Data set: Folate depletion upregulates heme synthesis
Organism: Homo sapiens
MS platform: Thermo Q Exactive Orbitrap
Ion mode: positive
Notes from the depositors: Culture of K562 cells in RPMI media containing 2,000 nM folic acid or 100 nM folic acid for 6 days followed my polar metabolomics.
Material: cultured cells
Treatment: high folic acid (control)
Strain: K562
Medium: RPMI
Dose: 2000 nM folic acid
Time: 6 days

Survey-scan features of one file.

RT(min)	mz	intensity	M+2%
2.76	145.050	2.5e5	-
2.76	170.097	2.4e5	-
2.76	170.082	2.4e5	-
2.79	261.108	1.7e6	-
2.79	156.029	1.6e6	-
2.79	305.087	1.1e6	-
2.79	225.051	9.1e5	-
2.79	193.061	8.9e5	-
2.79	164.034	8.0e5	-
2.79	206.045	7.3e5	-
2.79	214.119	6.0e5	-
2.79	384.114	5.4e5	-
2.79	280.176	4.5e5	-
2.79	276.108	4.0e5	-
2.79	126.055	4.0e5	-
2.79	226.119	4.0e5	-
2.79	350.145	3.9e5	-
2.79	274.056	3.9e5	-
2.79	115.050	3.7e5	-
2.79	128.034	3.7e5	-
2.79	162.040	3.6e5	-
2.79	290.124	3.6e5	-
2.79	245.066	3.3e5	-
2.79	175.050	3.1e5	-
2.79	123.044	2.8e5	-
2.79	138.055	2.7e5	-
2.79	161.092	2.6e5	-
2.79	122.024	2.2e5	-
2.83	167.034	1.7e6	-
2.83	241.071	1.6e6	-
2.83	281.063	1.5e6	-
2.83	154.050	1.4e6	-
2.83	197.045	1.1e6	-
2.83	206.066	7.6e5	-
2.83	154.098	5.4e5	-
2.83	181.050	4.9e5	-
2.83	151.087	4.7e5	-
2.83	152.034	4.5e5	-
2.83	237.040	4.4e5	-
2.83	145.061	4.2e5	-
2.83	267.119	3.9e5	-
2.83	326.107	3.8e5	-
2.83	257.090	3.7e5	-
2.83	251.066	3.4e5	-
2.83	165.042	3.1e5	-
2.83	334.077	3.0e5	-
2.83	211.181	2.8e5	-
2.83	96.045	2.4e5	-
2.87	266.104	1.3e6	-
2.87	183.040	8.2e5	-
2.87	353.098	7.3e5	-
2.87	238.119	6.6e5	-
2.87	168.077	6.3e5	-
2.87	304.300	5.0e5	-
2.87	203.103	5.0e5	-
2.87	235.118	4.5e5	-
2.87	340.078	4.2e5	-
2.87	201.051	3.3e5	-
2.87	151.039	3.2e5	-
2.87	215.056	2.9e5	-
2.87	794.605	2.8e5	-
2.87	230.114	2.7e5	-
2.87	339.082	2.6e5	-
2.87	195.029	2.5e5	-
2.87	286.056	2.5e5	-
2.87	268.093	2.3e5	-
2.87	287.124	2.3e5	-
2.90	233.077	1.4e6	-
2.90	143.045	1.2e6	-
2.90	128.071	1.0e6	-
2.90	296.098	8.8e5	-
2.90	107.024	7.4e5	-
2.90	305.134	5.9e5	-
2.90	338.108	5.8e5	-
2.90	195.077	3.1e5	-
2.90	347.109	3.0e5	-
2.90	178.123	2.9e5	-
2.90	186.040	2.8e5	-
2.90	315.082	2.6e5	-
2.90	306.082	2.5e5	-
2.90	316.103	2.4e5	-
2.90	214.091	1.8e5	-
2.94	174.040	1.5e6	-
2.94	114.019	1.5e6	-
2.94	156.066	1.3e6	-
2.94	110.035	1.3e6	-
2.94	97.076	8.2e5	-
2.94	108.068	7.1e5	-
2.94	109.076	6.3e5	-
2.94	358.114	6.3e5	-
2.94	147.067	5.7e5	-
2.94	414.103	4.8e5	-
2.94	382.077	4.1e5	-
2.94	155.089	4.0e5	-
2.94	236.077	3.6e5	-
2.94	324.129	3.1e5	-
2.94	293.098	2.6e5	-
2.94	210.197	2.6e5	-
2.94	333.129	2.5e5	-
2.94	813.685	2.2e5	-
2.97	174.055	1.3e6	-
2.97	270.061	1.2e6	-
2.97	388.088	7.3e5	-
2.97	155.076	5.2e5	-
2.97	292.067	4.7e5	-
2.97	238.082	4.3e5	-
2.97	170.056	3.8e5	-
2.97	433.146	3.0e5	-
2.97	176.038	2.9e5	-
2.97	297.022	2.9e5	-
2.97	74.060	2.6e5	-
3.01	109.040	1.1e6	-
3.01	257.029	8.5e5	-
3.01	315.032	4.2e5	-
3.01	147.077	3.7e5	-
3.01	313.067	3.0e5	-
3.01	107.061	2.7e5	-
3.01	368.155	2.4e5	-
3.01	328.103	2.4e5	-
3.01	172.134	2.0e5	-
3.01	167.045	1.9e5	-
3.05	178.050	1.2e6	-
3.05	180.077	1.2e6	-
3.05	310.104	1.1e6	-
3.05	158.081	1.0e6	-
3.05	297.108	6.3e5	-
3.05	466.137	5.7e5	-
3.05	191.093	5.5e5	-
3.05	173.092	5.5e5	-
3.05	290.135	4.2e5	-
3.05	264.108	4.2e5	-
3.05	601.102	4.2e5	-
3.05	748.614	2.5e5	-
3.05	348.130	1.7e5	-
3.08	204.087	1.5e6	-
3.08	299.088	1.0e6	-
3.08	187.108	7.8e5	-
3.08	158.045	7.0e5	-
3.08	283.075	6.5e5	-
3.08	221.113	6.1e5	-
3.08	173.132	3.9e5	-
3.08	431.080	3.5e5	-
3.08	394.135	3.3e5	-
3.08	315.119	3.2e5	-
3.08	167.093	3.0e5	-
3.08	393.114	2.8e5	-
3.08	346.077	2.3e5	-
3.08	421.146	2.3e5	-
3.08	130.159	2.3e5	-
3.08	304.066	2.0e5	-
3.08	226.035	1.9e5	-
3.12	178.071	1.7e6	-
3.12	240.051	1.6e6	-
3.12	454.156	1.3e6	-
3.12	258.061	1.2e6	-
3.12	237.087	1.1e6	-
3.12	314.087	8.2e5	-
3.12	426.125	7.8e5	-
3.12	376.088	5.5e5	-
3.12	115.050	4.9e5	-
3.12	409.098	4.4e5	-
3.12	357.093	3.8e5	-
3.12	170.118	3.7e5	-
3.12	88.039	2.9e5	-
3.12	369.103	2.8e5	-
3.12	360.093	2.6e5	-
3.12	282.061	2.2e5	-
3.12	327.119	2.1e5	-
3.12	173.045	2.0e5	-
3.12	267.061	2.0e5	-
3.12	326.088	1.8e5	-
3.12	210.197	1.8e5	-
3.15	97.040	1.4e6	-
3.15	349.124	1.3e6	-
3.15	272.040	9.1e5	-
3.15	214.035	6.2e5	-
3.15	140.082	5.2e5	-
3.15	327.082	5.1e5	-
3.15	340.114	4.5e5	-
3.15	208.108	4.1e5	-
3.15	196.108	3.9e5	-
3.15	326.049	3.3e5	-
3.15	596.148	2.8e5	-
3.15	309.129	2.7e5	-
3.15	113.023	2.6e5	-
3.15	130.087	2.1e5	-
3.15	371.109	2.1e5	-
3.15	129.066	1.9e5	-
3.15	768.589	1.9e5	-
3.19	259.093	1.6e6	-
3.19	261.061	1.5e6	-
3.19	276.071	9.2e5	-
3.19	132.066	7.1e5	-
3.19	248.113	6.8e5	-
3.19	230.103	6.4e5	-
3.19	175.072	6.3e5	-
3.19	116.071	5.8e5	-
3.19	296.061	5.5e5	-
3.19	319.129	5.1e5	-
3.19	218.083	4.3e5	-
